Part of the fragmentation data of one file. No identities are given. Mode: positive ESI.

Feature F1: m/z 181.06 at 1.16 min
61.0055;5 / 83.1090;5 / 91.9481;6 / 93.9353;5 / 95.0966;5 / 95.9010;6 / 121.0376;7 / 121.9401;5 / 152.0597;6 / 153.0684;86 / 154.0763;100 / 164.0604;12 / 165.0686;10 / 181.0631;23

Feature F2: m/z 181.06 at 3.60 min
51.9532;6 / 52.9103;5 / 53.9032;5 / 60.0819;5 / 73.8892;7 / 81.9800;5 / 85.0512;7 / 87.8892;7 / 94.1302;5 / 114.0820;7 / 116.9581;5 / 118.9095;7 / 149.1593;5 / 151.1226;6 / 153.0685;88 / 154.0762;100 / 164.0606;14 / 165.0683;9 / 181.0629;26

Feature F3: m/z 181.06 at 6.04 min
63.9609;6 / 66.9817;7 / 87.0481;6 / 90.8698;5 / 100.0381;6 / 107.0149;5 / 112.9837;6 / 116.8768;6 / 117.8841;7 / 135.0941;6 / 153.0685;90 / 154.0762;100 / 159.1668;5 / 163.8923;7 / 164.0607;16 / 165.0682;9 / 169.8990;6 / 181.0629;21

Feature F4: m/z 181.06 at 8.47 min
60.9817;7 / 64.9919;7 / 66.9001;6 / 76.9153;7 / 83.0962;7 / 116.9112;7 / 138.9582;6 / 146.0257;8 / 151.8541;7 / 153.0685;89 / 154.0762;100 / 159.9874;7 / 164.0602;15 / 165.0678;11 / 169.1534;7 / 181.0633;25

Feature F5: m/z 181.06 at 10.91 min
51.9730;6 / 67.9021;5 / 68.9192;5 / 74.0261;7 / 82.9203;5 / 94.9100;6 / 107.1197;6 / 153.0684;85 / 154.0762;100 / 161.0851;5 / 164.0602;12 / 165.0684;7 / 181.0633;24

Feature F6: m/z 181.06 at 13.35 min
53.0256;6 / 63.0599;5 / 67.9058;7 / 70.0462;6 / 73.9873;6 / 77.0314;6 / 78.8966;6 / 92.0455;7 / 92.0528;6 / 96.0339;7 / 100.9110;6 / 101.1015;6 / 120.9717;6 / 153.0684;94 / 154.0051;6 / 154.0762;100 / 159.9025;6 / 164.0605;12 / 164.9647;6 / 165.0683;13 / 181.0633;22

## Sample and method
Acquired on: LTQ Orbitrap
Study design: Reference polyphenol standards (flavonoids) were analysed by direct infusion nanoESI with multi-stage MSn fragmentation to build spectral trees. The aim is compound differentiation and annotation, not a biological comparison.
Material: polyphenol standard compound
Run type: standard
Extract: 75% methanol with 0.1% formic acid
Dataset: MSn study of polyphenol standards
